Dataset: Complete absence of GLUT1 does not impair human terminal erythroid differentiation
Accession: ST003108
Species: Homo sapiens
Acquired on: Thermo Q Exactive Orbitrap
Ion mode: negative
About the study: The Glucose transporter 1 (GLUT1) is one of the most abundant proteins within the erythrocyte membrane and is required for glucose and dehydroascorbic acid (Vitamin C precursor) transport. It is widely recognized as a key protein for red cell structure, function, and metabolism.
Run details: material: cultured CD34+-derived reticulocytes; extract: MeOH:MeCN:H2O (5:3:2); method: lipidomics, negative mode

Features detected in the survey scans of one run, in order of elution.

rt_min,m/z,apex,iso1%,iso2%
2.60,187.1332,2.9e4,-,-
2.60,732.4447,2.5e4,-,-
2.60,215.1284,2.4e4,-,-
2.60,818.4840,2.3e4,-,-
2.60,150.0549,1.9e4,-,-
2.61,745.4536,1.7e5,51,-
2.61,596.3564,1.6e5,-,-
2.61,166.0864,1.4e5,-,-
2.61,906.5716,1.3e5,42,-
2.61,716.4006,1.1e5,72,-
2.61,485.3479,9.8e4,-,-
2.61,874.5088,7.7e4,50,-
2.61,588.3672,6.5e4,-,-
2.61,876.5236,6.5e4,51,-
2.61,904.5557,5.7e4,55,-
2.61,450.2989,5.1e4,-,-
2.61,167.0816,5.0e4,-,-
2.61,197.1288,3.9e4,-,-
2.61,594.1233,3.6e4,-,-
2.61,846.5137,3.4e4,-,-
2.61,131.0701,3.3e4,-,-
2.61,212.1287,3.3e4,-,-
2.61,425.1854,3.1e4,-,-
2.61,257.1392,2.6e4,-,-
2.61,231.1346,2.6e4,-,-
2.61,171.0653,2.5e4,-,-
2.61,249.1494,2.5e4,-,-
2.61,872.4935,2.5e4,-,-
2.61,949.5300,2.5e4,-,-
2.61,251.1287,2.3e4,-,-
2.61,243.1235,2.2e4,-,-
2.63,864.5606,2.2e5,59,-
2.63,341.1973,1.3e5,-,-
2.63,754.4887,1.2e5,-,-
2.63,888.5608,9.8e4,-,-
2.63,750.4056,6.2e4,-,-
2.63,590.3828,6.0e4,-,-
2.63,636.3882,5.1e4,-,-
2.63,214.1442,4.8e4,-,-
2.63,802.4878,4.7e4,-,-
2.63,671.4162,4.3e4,-,-
2.63,804.5029,4.1e4,-,-
2.63,744.4456,3.7e4,-,-
2.63,228.1237,3.1e4,-,-
2.63,792.5035,2.9e4,-,-
2.63,188.1284,2.7e4,-,-
2.63,138.0184,2.0e4,-,-
2.63,125.0707,1.8e4,-,-
2.63,127.0500,1.8e4,-,-
2.64,638.4041,1.4e5,32,-
2.64,608.3940,1.1e5,29,-
2.64,708.4458,1.0e5,43,-
2.64,724.4775,5.3e4,-,-
2.64,878.5747,3.5e4,68,-
2.64,674.4031,2.5e4,-,-
2.64,437.2086,2.5e4,-,-
2.66,604.3620,9.8e4,-,-
2.66,467.2863,5.7e4,-,-
2.66,412.3430,4.6e4,-,-
2.66,650.4046,4.5e4,-,-
2.66,439.3065,3.9e4,-,-
2.67,239.0231,1.9e5,-,-
2.67,241.0560,3.9e4,-,-
2.67,667.4216,3.9e4,-,-
2.67,429.1074,1.4e5,-,-
2.67,499.3642,1.2e5,39,-
2.67,506.3249,5.1e4,-,-
2.67,556.3406,4.7e4,-,-
2.68,880.5927,2.1e5,56,-
2.68,606.3779,2.0e5,30,-
2.68,432.1920,1.6e5,-,-
2.68,669.4589,1.1e5,36,-
2.68,515.3739,1.1e5,-,-
2.68,722.4618,1.1e5,-,-
2.68,419.2389,9.6e4,-,-
2.68,256.2474,9.3e4,-,-
2.68,697.4314,8.7e4,-,-
2.68,426.3589,7.8e4,-,-
2.68,409.3440,6.0e4,-,-
2.68,432.3691,6.0e4,-,-
2.68,548.3353,5.9e4,-,-
2.68,435.3130,5.6e4,-,-
2.68,355.1583,5.5e4,-,-
2.68,353.3061,4.3e4,-,-
2.68,922.6024,3.9e4,60,-
2.68,141.0657,3.2e4,-,-
2.68,139.0865,3.2e4,-,-
2.68,294.1790,3.2e4,-,-
2.68,169.1223,2.1e4,-,-
2.69,594.3775,1.8e5,40,-
2.69,431.1947,1.6e5,-,-
2.69,353.2099,1.6e5,-,-
2.69,323.2206,1.3e5,-,-
2.69,256.2220,1.3e5,-,-
2.69,566.3830,1.3e5,34,-
2.69,397.2440,9.3e4,-,-
2.69,620.3568,8.5e4,-,-
2.69,413.2222,8.3e4,-,-
2.69,361.2472,7.8e4,-,-
2.69,580.3619,7.2e4,-,-
2.69,433.1901,6.6e4,-,-
2.69,266.9284,5.5e4,-,-
2.69,599.4319,4.8e4,-,-
2.69,351.2203,4.7e4,-,-
2.69,313.1919,4.5e4,-,-
2.69,407.3278,3.9e4,-,-
2.69,226.1445,3.9e4,-,-
2.69,227.1074,2.8e4,-,-
2.69,858.5508,2.7e4,-,-
2.69,664.4193,2.6e4,-,-
2.69,239.2015,2.6e4,-,-
2.69,232.1784,2.5e4,-,-
2.69,246.8951,2.5e4,-,-
2.69,197.1176,2.5e4,-,-
2.69,170.8323,2.2e4,-,-
2.70,491.3198,2.1e5,23,-
2.70,198.9036,2.0e5,-,-
2.70,217.8777,1.9e5,-,-
2.70,856.4988,1.2e5,41,-
2.70,950.5978,9.2e4,46,-
2.70,859.5175,8.2e4,71,-
2.70,666.4355,8.2e4,-,-
2.70,396.2381,7.8e4,-,-
2.70,494.3594,5.7e4,-,-
2.70,852.5955,5.5e4,-,-
2.70,475.3429,5.4e4,-,-
2.70,952.6097,5.3e4,-,-
2.70,258.9005,4.5e4,-,-
2.70,586.3530,4.4e4,-,-
2.70,485.3486,4.3e4,-,-
2.70,910.6017,4.3e4,-,-
2.70,630.3786,4.3e4,-,-
2.70,748.4773,3.3e4,-,-
2.70,958.6024,3.2e4,-,-
2.70,935.5508,3.0e4,-,-
2.70,875.1452,2.7e4,-,-
2.70,173.0810,2.6e4,-,-
2.70,186.1128,2.1e4,-,-
2.70,562.3512,2.0e5,-,-
2.70,550.2820,1.8e5,37,-
2.70,547.3074,1.3e5,-,-
2.70,775.5614,9.9e4,43,-
2.70,865.5120,8.0e4,57,-
2.70,873.5695,7.3e4,-,-
2.70,493.3536,6.6e4,-,-
2.70,551.3585,5.5e4,-,-
2.70,889.5639,5.3e4,-,-
2.70,804.5398,4.6e4,81,-
2.70,564.3673,4.4e4,-,-
2.70,293.2490,4.1e4,-,-
2.70,527.4578,4.0e4,-,-
2.70,744.1406,3.1e4,-,-
2.70,853.5104,2.9e4,-,-
2.70,509.4212,2.6e4,-,-
2.70,299.1867,2.6e4,-,-
2.70,532.3403,2.5e4,-,-
2.71,960.6182,4.2e4,-,-
2.71,928.5937,3.0e4,-,-
2.71,229.1082,2.8e4,-,-
2.71,578.3826,2.7e4,-,-
2.71,249.8919,2.5e4,-,-
2.72,622.4093,1.4e5,39,-
2.72,761.5453,7.0e4,-,-
2.72,978.6281,4.8e4,60,-
2.72,773.5460,4.4e4,-,-
2.72,486.2852,3.3e4,-,-
2.72,513.3009,3.2e4,-,-
2.72,201.8584,2.0e4,-,-
2.73,750.4935,1.5e5,40,-
2.73,709.4320,8.6e4,45,-
2.73,415.3068,8.4e4,-,-
2.73,620.3932,7.0e4,-,-
2.73,546.3184,5.7e4,-,-
2.73,864.5973,3.4e4,-,-
2.73,193.0863,2.3e4,-,-
2.73,187.1332,2.2e4,-,-
2.73,295.2277,2.0e4,-,-
2.73,890.5765,1.7e5,47,-
2.73,495.3693,1.4e5,30,-
2.73,605.4064,8.4e4,-,-
2.73,435.3480,5.9e4,-,-
2.73,299.0264,5.9e4,-,-
2.73,834.5503,5.8e4,-,-
2.73,995.5059,4.1e4,-,-
2.73,498.9701,3.0e4,-,-
2.73,172.0970,2.3e4,-,-
2.73,490.2524,2.3e4,-,-
2.74,503.3169,2.0e5,31,-
2.74,477.3584,1.9e5,32,-
2.74,363.2519,1.8e5,20,-
2.74,932.5868,7.8e4,52,-
2.74,624.4249,7.1e4,-,-
2.74,431.3160,6.8e4,-,-
2.74,515.3741,6.5e4,-,-
2.74,886.5450,5.9e4,-,-
2.74,205.6357,5.3e4,-,-
2.74,788.5080,4.3e4,-,-
2.74,933.5361,4.1e4,-,-
2.74,563.3378,3.1e4,-,-
2.75,880.5925,1.5e5,56,-
2.75,971.5065,1.1e5,38,-
2.75,485.2497,7.2e4,-,-
2.75,282.2452,6.2e4,-,-
2.75,947.5057,5.9e4,-,-
2.75,433.3325,5.7e4,-,-
2.75,490.3304,4.7e4,-,-
2.75,870.5504,4.6e4,47,-
2.75,367.3218,2.6e4,-,-
2.75,660.4250,2.5e4,-,-
2.75,833.5751,2.1e4,-,-
2.76,416.3130,2.0e5,-,-
2.76,652.2472,1.7e5,48,20
2.76,934.6027,1.5e5,48,-
2.76,637.4109,1.5e5,-,-
2.76,590.3831,1.4e5,-,-
2.76,774.4439,1.4e5,49,-
2.76,353.3173,1.4e5,-,-
2.76,634.4094,7.5e4,-,-
2.76,764.5090,7.1e4,-,-
2.76,749.2344,6.6e4,-,-
2.76,976.6125,5.4e4,48,-
2.76,893.5415,5.1e4,-,-
2.76,573.2388,3.8e4,-,-
2.76,453.3951,3.7e4,-,-
2.76,496.9731,3.5e4,-,-
2.76,473.2500,3.0e4,-,-
2.76,625.2285,2.8e4,-,-
2.76,530.9339,2.3e4,-,-
2.76,470.9126,2.1e4,-,-
2.76,438.9489,2.1e4,-,-
2.76,437.2084,2.1e4,-,-
2.77,818.5557,1.3e5,49,-
2.77,243.1236,1.0e5,-,-
2.77,303.2331,7.4e4,-,-
2.77,820.5675,7.1e4,-,-
2.77,897.5792,6.2e4,-,-
2.77,849.5180,5.0e4,-,-
2.77,784.4779,4.0e4,-,-
2.77,673.2838,3.2e4,-,-
2.77,648.4248,2.8e4,-,-
2.77,212.1288,2.4e4,-,-
2.77,912.5617,2.3e4,-,-
2.77,876.5593,2.3e4,-,-
2.77,215.1284,2.2e4,-,-
2.77,436.9517,2.0e4,-,-
2.77,899.5865,2.0e4,-,-
2.78,571.2407,1.8e5,-,-
2.78,427.3542,1.3e5,-,-
2.78,399.0973,9.2e4,-,-
2.78,915.5800,3.4e4,-,-
2.78,403.3074,2.5e4,-,-
2.78,810.4929,2.3e4,-,-
2.78,472.9099,2.3e4,-,-
2.78,902.5753,2.2e4,-,-
2.79,423.3846,1.0e5,-,-
2.79,270.2076,3.9e4,-,-
2.79,962.6345,3.8e4,55,-
2.79,750.2358,3.7e4,-,-
2.79,835.5544,3.1e4,-,-
2.79,355.3220,2.3e4,-,-
2.79,803.4916,2.3e4,-,-
2.79,463.0118,2.2e4,-,-
2.79,829.5075,2.1e4,-,-
2.80,515.2144,2.1e5,36,-
2.80,610.4094,1.4e5,31,18
2.80,596.2209,1.2e5,-,-
2.80,461.1164,8.0e4,-,-
2.80,704.4516,8.0e4,-,-
2.80,351.2519,5.5e4,-,-
2.80,930.5716,4.2e4,62,-
2.80,678.4357,3.5e4,-,-
2.80,1021.5222,3.4e4,-,-
2.80,512.9857,3.1e4,-,-
2.80,720.3103,2.3e4,-,-
2.80,198.1129,1.9e4,-,-
2.81,415.3220,2.2e5,28,-
2.81,858.5139,1.3e5,-,-
2.81,997.5218,1.2e5,60,-
2.81,795.3911,9.9e4,64,-
2.81,498.2575,8.1e4,58,-
2.81,158.1258,7.1e4,-,-
2.81,973.5221,6.8e4,61,-
2.81,1480.8467,6.6e4,-,-
2.81,486.2573,5.5e4,52,-
2.81,386.3277,5.2e4,-,-
2.81,225.1492,4.9e4,-,-
2.81,341.3061,4.5e4,-,-
2.81,510.9885,3.7e4,-,-
2.81,774.5289,3.7e4,-,-
2.81,716.4878,3.5e4,-,-
2.81,833.5367,2.9e4,-,-
2.81,437.4000,2.0e4,-,-
2.82,666.4360,1.2e5,29,-
2.82,475.3431,8.0e4,-,-
2.82,860.5662,8.0e4,52,-
2.82,830.5189,6.4e4,45,-
2.82,851.5379,4.6e4,-,-
2.82,462.2574,3.9e4,-,-
2.82,419.3532,3.6e4,-,-
2.83,559.3463,1.2e5,29,-
2.83,920.6226,1.1e5,50,-
2.83,925.5214,5.1e4,57,-
2.83,672.1497,4.6e4,-,-
2.83,357.2801,4.4e4,-,-
2.83,840.5034,3.9e4,-,-
2.83,636.4254,3.4e4,-,-
2.83,159.0652,2.9e4,-,-
2.83,917.5414,2.8e4,-,-
2.83,299.0441,2.6e4,-,-
2.83,802.5251,2.2e4,-,-
2.83,477.0278,1.9e4,-,-
2.84,477.3588,1.9e5,35,-
2.84,515.3743,8.6e4,-,-
2.84,832.5344,6.2e4,-,-
2.84,314.0779,4.9e4,-,-
2.84,431.3532,4.9e4,-,-
2.84,1023.5382,4.3e4,63,-
2.84,427.2340,4.0e4,-,-
2.84,509.3307,4.0e4,-,-
2.84,511.2655,3.8e4,-,-
2.84,542.3693,3.7e4,-,-
2.84,546.9467,2.6e4,-,-
2.84,868.5350,2.6e4,-,-
2.84,315.0751,2.3e4,-,-
2.84,879.6118,2.3e4,-,-
2.84,858.5513,2.3e4,-,-
2.84,228.1238,2.1e4,-,-
2.84,490.2529,2.0e4,-,-
2.84,166.0396,1.7e4,-,-
2.84,508.3561,1.7e5,-,-
2.84,507.3513,1.4e5,-,-
2.84,461.3488,1.2e5,-,-
2.84,441.1958,1.0e5,35,-
2.84,999.5368,8.6e4,57,-
2.84,501.2172,8.2e4,-,-
2.84,949.5222,7.8e4,46,-
2.84,1026.5821,6.9e4,-,-
2.84,775.5626,5.1e4,-,-
2.84,702.3654,3.2e4,-,-
2.84,474.7587,2.6e4,-,-
2.84,455.3383,2.4e4,-,-
2.84,180.9227,2.1e4,-,-
2.84,229.1080,1.8e4,-,-
2.85,445.3326,1.1e5,36,-
2.85,499.2658,7.5e4,64,-
2.85,650.4410,7.3e4,45,-
2.85,527.3954,4.4e4,-,-
2.85,746.4987,3.9e4,-,-
2.85,627.4643,3.8e4,-,-
2.85,963.5847,3.7e4,-,-
2.85,662.4409,3.4e4,-,-
2.85,675.3467,2.7e4,-,-
2.86,295.2644,1.7e5,20,-
2.86,141.0658,2.1e4,-,-
2.87,384.3207,6.5e4,-,-
2.87,534.3562,5.2e4,-,-
2.87,219.9772,2.9e4,-,-
2.87,396.2477,2.8e4,-,-
2.87,285.2073,2.8e4,-,-
2.87,316.9790,2.3e4,-,-
2.87,190.8586,1.5e5,-,-
2.87,470.2612,1.0e5,33,-
2.87,192.8557,9.9e4,-,-
2.87,1015.6174,8.2e4,-,-
2.87,407.2654,8.1e4,-,-
2.87,165.8364,3.8e4,-,-
2.87,551.4684,3.4e4,-,-
2.87,168.0017,3.1e4,-,-
2.87,421.3326,3.0e4,-,-
2.87,143.9903,3.0e4,-,-
2.87,170.8324,2.9e4,-,-
2.87,730.4678,2.5e4,-,-
2.87,369.3376,2.4e4,-,-
2.87,298.2470,2.1e4,-,-
2.88,216.8800,1.3e5,-,-
2.88,1019.5213,1.2e5,65,-
2.88,218.8760,7.4e4,-,-
2.88,163.8393,3.9e4,-,-
2.88,577.2303,3.2e4,-,-
2.88,453.1687,2.9e4,-,-
2.88,189.8607,2.6e4,-,-
2.88,283.0290,2.4e4,-,-
2.89,862.5822,2.1e5,57,-
2.89,814.5240,1.4e5,45,-
2.89,156.9800,1.2e5,-,-
2.89,144.8652,1.1e5,-,-
2.89,786.4941,8.9e4,57,-
2.89,495.3693,5.7e4,-,-
2.89,901.6004,5.4e4,-,-
2.89,393.2779,5.2e4,-,-
2.89,877.5542,4.6e4,77,-
2.89,173.8815,4.0e4,-,-
2.89,301.1447,3.8e4,-,-
2.89,225.9263,3.5e4,-,-
2.89,487.2662,3.5e4,-,-
2.89,477.2135,3.0e4,-,-
2.89,423.3482,2.7e4,-,-
2.89,187.1333,2.4e4,-,-
2.89,271.1919,2.4e4,-,-
2.90,459.2262,1.6e5,-,-
